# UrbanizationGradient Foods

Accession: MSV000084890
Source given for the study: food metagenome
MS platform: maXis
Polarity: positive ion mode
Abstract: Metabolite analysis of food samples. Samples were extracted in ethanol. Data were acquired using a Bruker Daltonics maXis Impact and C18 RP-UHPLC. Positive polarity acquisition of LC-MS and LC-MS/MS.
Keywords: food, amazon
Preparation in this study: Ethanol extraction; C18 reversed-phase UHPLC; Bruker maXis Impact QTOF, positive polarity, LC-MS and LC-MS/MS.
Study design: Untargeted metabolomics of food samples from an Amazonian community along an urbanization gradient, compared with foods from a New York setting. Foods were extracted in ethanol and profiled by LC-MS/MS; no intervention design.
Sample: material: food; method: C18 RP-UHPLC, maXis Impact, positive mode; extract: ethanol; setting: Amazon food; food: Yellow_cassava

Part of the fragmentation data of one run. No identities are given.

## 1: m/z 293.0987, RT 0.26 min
mass/charge,norm. int.
202.060,100
129.031,36
171.042,35
193.054,25
156.037,24
120.027,23
239.043,16
119.018,12
147.031,12
138.033,11
150.035,11
201.051,11
162.037,10
98.976,9

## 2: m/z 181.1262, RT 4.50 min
mass/charge,norm. int.
165.978,100
108.002,30
122.005,26
138.966,9
166.984,9
130.040,7
132.996,3

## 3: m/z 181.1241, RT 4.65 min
mass/charge,norm. int.
165.977,100
108.003,50
122.006,31
130.039,10
166.986,9
138.967,7
102.031,4
135.017,4
133.000,3

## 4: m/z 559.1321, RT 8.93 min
mass/charge,norm. int.
559.131,100
357.068,9
223.062,6
301.060,6
285.009,4
225.045,4
300.059,4
224.065,4
226.044,3
301.210,3
299.064,3
355.073,3
227.040,2
287.005,2

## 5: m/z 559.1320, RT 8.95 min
mass/charge,norm. int.
559.131,100
357.067,9
299.061,6
301.058,5
223.065,5
225.059,5
356.070,4
224.062,3
227.042,3
287.007,3
355.070,2
300.062,2
358.070,2
285.010,2

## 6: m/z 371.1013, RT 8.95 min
mass/charge,norm. int.
285.009,100
299.060,54
267.001,28
268.978,21
286.010,20
283.027,15
326.306,15
91.058,15
300.062,14
281.051,13
287.005,12
73.046,10
303.023,10
167.056,9

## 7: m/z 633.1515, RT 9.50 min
mass/charge,norm. int.
633.150,100
357.067,12
355.066,8
356.070,7
223.062,6
225.059,6
301.059,6
358.066,5
287.008,5
299.062,4
300.062,4
285.009,4
373.095,3
361.029,3

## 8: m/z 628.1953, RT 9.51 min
mass/charge,norm. int.
355.069,100
299.062,54
223.063,48
356.071,35
285.009,30
371.101,24
359.029,23
225.044,19
357.068,18
300.061,15
224.063,10
281.051,10
429.088,10
373.085,9

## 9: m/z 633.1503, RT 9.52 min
mass/charge,norm. int.
633.150,100
357.069,16
301.059,9
223.063,8
355.069,8
356.071,8
299.061,8
225.059,6
287.005,6
285.008,6
300.063,5
224.063,5
358.068,4
361.027,4

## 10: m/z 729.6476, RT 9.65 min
mass/charge,norm. int.
376.319,100
377.323,26
552.492,6
272.254,3
378.321,2

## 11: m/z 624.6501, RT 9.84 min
mass/charge,norm. int.
622.028,100
623.031,19
540.005,11
477.990,4
558.015,4
475.993,2
393.969,2

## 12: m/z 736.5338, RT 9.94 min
mass/charge,norm. int.
736.534,100

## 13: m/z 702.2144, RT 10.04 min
mass/charge,norm. int.
355.069,100
299.061,67
359.028,56
223.064,49
285.009,37
356.070,35
357.068,24
225.043,23
371.101,20
429.089,19
300.059,17
301.060,16
360.026,13
281.054,13

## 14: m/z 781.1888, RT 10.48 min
mass/charge,norm. int.
781.188,100
355.070,14
357.067,12
299.064,9
356.070,8
359.026,6
301.058,5
285.009,5
223.063,5
300.063,5
373.096,4
361.025,4
360.030,4
371.100,4

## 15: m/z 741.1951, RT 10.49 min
mass/charge,norm. int.
299.062,100
359.027,52
239.095,35
167.055,30
149.045,28
415.036,24
300.061,23
355.069,21
225.041,19
262.253,18
360.028,16
344.975,15
429.087,13
281.054,13

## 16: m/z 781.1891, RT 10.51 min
mass/charge,norm. int.
781.188,100
357.070,13
355.070,12
359.028,9
356.070,8
299.061,8
223.063,6
361.026,6
301.061,5
225.051,5
371.099,5
360.027,5
300.063,5
285.009,4

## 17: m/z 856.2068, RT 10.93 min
mass/charge,norm. int.
856.209,100
355.071,18
357.069,18
356.071,14
299.064,10
371.100,7
358.069,7
301.061,6
361.023,6
285.008,6
373.096,6
359.027,6
223.061,6
431.089,5

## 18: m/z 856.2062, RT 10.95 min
mass/charge,norm. int.
856.208,100
357.067,27
355.069,22
356.071,20
299.061,14
223.064,11
358.067,10
359.028,9
373.096,9
300.064,8
301.061,8
371.103,8
360.029,8
361.031,7

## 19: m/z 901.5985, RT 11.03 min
mass/charge,norm. int.
901.595,100
533.332,3
591.371,3
475.287,2
823.547,2
707.448,2
899.641,2
417.245,2

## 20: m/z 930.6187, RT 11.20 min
mass/charge,norm. int.
930.617,100
475.287,5
649.410,4
87.046,4
200.117,3
824.543,3
553.122,3
707.449,3
803.571,2
804.555,2
765.494,2
928.641,2

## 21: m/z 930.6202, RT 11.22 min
mass/charge,norm. int.
930.619,100
765.500,4
877.712,3
707.450,3
591.385,3
475.306,2
928.658,2

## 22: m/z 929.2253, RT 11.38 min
mass/charge,norm. int.
929.226,100
355.070,52
356.071,36
357.070,34
371.100,22
359.030,19
299.063,19
429.089,19
373.096,16
431.086,15
223.063,15
360.030,14
430.090,14
372.104,14

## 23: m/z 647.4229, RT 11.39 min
mass/charge,norm. int.
647.424,100
475.292,14
645.476,8
371.247,7

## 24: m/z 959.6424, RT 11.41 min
mass/charge,norm. int.
959.639,100
957.651,6
903.744,4
957.158,3
157.119,3
881.574,3
591.377,3
649.416,3
936.643,3
939.623,3
765.510,3

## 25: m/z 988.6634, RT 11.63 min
mass/charge,norm. int.
988.660,100
157.122,8
986.194,6
258.164,5
707.454,5
591.365,4

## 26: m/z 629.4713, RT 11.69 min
mass/charge,norm. int.
629.477,100
574.417,6
158.965,5

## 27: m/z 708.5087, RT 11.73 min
mass/charge,norm. int.
607.391,100
663.453,96
551.329,83
495.264,60
664.458,47
608.395,35
552.331,31
496.269,22
439.200,15
705.802,13
705.458,9
609.397,8
665.458,8
553.332,8

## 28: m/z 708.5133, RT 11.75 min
mass/charge,norm. int.
607.391,100
663.455,90
551.328,87
495.265,58
664.457,44
608.395,43
552.333,36
496.268,22
439.205,11
665.463,9
609.396,8
553.336,7
497.273,4
708.503,4

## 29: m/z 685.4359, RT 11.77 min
mass/charge,norm. int.
685.436,100

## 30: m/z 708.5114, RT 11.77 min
mass/charge,norm. int.
551.328,100
607.391,98
663.455,85
495.266,73
608.394,43
664.457,41
552.332,41
496.270,25
439.203,11
609.400,9
665.461,8
553.336,6
497.270,5
440.203,5
